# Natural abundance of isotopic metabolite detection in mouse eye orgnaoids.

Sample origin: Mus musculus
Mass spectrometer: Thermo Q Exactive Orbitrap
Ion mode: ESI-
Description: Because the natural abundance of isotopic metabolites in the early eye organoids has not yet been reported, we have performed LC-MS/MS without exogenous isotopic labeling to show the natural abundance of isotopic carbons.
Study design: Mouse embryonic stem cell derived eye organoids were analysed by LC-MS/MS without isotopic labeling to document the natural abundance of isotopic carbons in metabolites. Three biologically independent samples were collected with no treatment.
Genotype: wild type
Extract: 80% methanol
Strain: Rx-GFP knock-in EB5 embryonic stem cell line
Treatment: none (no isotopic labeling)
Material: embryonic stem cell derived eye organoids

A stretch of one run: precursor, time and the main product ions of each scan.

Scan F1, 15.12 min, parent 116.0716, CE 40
{"mz": [53.686,62.512,82.800,89.225,89.270,100.957,116.072], "I": [1,1,1,1,1,1,100]}

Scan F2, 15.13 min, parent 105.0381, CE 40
{"mz": [58.029,61.020,76.040,105.038], "I": [8,41,100,35]}

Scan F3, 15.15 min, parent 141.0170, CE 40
{"mz": [59.014], "I": [100]}

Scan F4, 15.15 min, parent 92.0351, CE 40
{"mz": [55.910,57.191,61.020,87.305,92.035], "I": [2,2,3,2,100]}

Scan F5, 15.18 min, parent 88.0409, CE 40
{"mz": [64.050,64.071,71.059,88.041], "I": [2,1,1,100]}

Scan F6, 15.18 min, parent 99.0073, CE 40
{"mz": [59.014], "I": [100]}

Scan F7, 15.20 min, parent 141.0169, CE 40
{"mz": [59.014,60.017], "I": [97,100]}

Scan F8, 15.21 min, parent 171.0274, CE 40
{"mz": [89.025], "I": [100]}

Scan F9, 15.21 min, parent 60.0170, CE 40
{"mz": [60.017], "I": [100]}

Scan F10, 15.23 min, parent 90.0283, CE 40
{"mz": [62.054,72.017,79.811,90.028], "I": [2,3,2,100]}

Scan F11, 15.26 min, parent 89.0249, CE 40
{"mz": [57.701,71.024,89.025], "I": [3,3,100]}

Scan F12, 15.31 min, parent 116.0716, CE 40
{"mz": [52.561,57.017,63.591,75.582,103.607,116.072], "I": [1,1,1,1,1,100]}

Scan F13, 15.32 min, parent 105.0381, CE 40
{"mz": [61.020,76.040,105.038], "I": [42,100,38]}

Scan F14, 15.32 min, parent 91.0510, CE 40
{"mz": [50.003,73.018,91.051], "I": [1,1,100]}

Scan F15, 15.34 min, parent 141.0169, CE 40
{"mz": [59.014], "I": [100]}

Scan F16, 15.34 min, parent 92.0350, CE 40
{"mz": [61.020,68.741,71.478,80.181,92.035], "I": [2,2,2,2,100]}

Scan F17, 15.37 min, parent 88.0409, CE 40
{"mz": [50.976,61.530,63.528,63.613,65.719,88.041], "I": [1,1,2,1,2,100]}

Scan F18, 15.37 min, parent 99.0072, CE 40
{"mz": [59.014], "I": [100]}

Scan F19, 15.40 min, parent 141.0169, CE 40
{"mz": [59.014,60.017], "I": [100,96]}

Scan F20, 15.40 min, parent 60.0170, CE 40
{"mz": [60.017], "I": [100]}

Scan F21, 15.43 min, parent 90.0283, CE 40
{"mz": [54.952,63.959,72.017,88.013,90.028], "I": [2,2,2,2,100]}

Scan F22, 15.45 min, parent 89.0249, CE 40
{"mz": [55.040,61.921,71.014,87.009,89.025], "I": [2,2,2,3,100]}

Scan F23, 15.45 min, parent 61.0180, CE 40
{"mz": [58.953,61.018,61.020], "I": [1,100,17]}

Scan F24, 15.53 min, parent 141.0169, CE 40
{"mz": [59.014], "I": [100]}

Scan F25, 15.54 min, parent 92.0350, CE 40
{"mz": [52.211,56.509,56.849,65.984,74.024,77.682,92.035], "I": [2,2,2,2,4,2,100]}

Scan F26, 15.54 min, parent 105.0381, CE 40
{"mz": [61.020,76.040,105.038], "I": [48,100,43]}

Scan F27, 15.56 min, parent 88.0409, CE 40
{"mz": [59.961,67.511,71.013,77.454,81.447,82.542,88.041], "I": [1,1,1,1,1,1,100]}

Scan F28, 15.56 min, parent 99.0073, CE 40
{"mz": [59.014], "I": [100]}

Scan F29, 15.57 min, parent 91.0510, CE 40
{"mz": [51.052,88.933,91.051], "I": [1,1,100]}

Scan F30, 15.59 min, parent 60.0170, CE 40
{"mz": [60.017], "I": [100]}

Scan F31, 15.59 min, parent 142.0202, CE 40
{"mz": [59.014,60.017], "I": [100,94]}

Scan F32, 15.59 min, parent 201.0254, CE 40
{"mz": [59.014,157.036], "I": [100,10]}

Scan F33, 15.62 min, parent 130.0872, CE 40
{"mz": [99.048,130.087], "I": [2,100]}

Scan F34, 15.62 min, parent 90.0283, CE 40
{"mz": [56.198,67.604,80.127,90.028], "I": [2,2,2,100]}

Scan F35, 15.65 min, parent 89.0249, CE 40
{"mz": [55.141,64.773,66.319,68.668,71.014,89.025], "I": [2,2,2,2,3,100]}

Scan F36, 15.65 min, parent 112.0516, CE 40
{"mz": [68.002,112.052], "I": [3,100]}

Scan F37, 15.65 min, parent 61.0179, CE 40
{"mz": [59.949,60.993,61.018,61.020], "I": [1,1,100,16]}

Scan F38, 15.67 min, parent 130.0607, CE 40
{"mz": [84.083,91.913,99.047,130.061], "I": [22,22,64,100]}

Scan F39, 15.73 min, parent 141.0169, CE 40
{"mz": [59.014], "I": [100]}

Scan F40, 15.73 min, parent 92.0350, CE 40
{"mz": [51.008,53.089,63.251,66.818,85.599,92.035], "I": [2,2,2,2,3,100]}
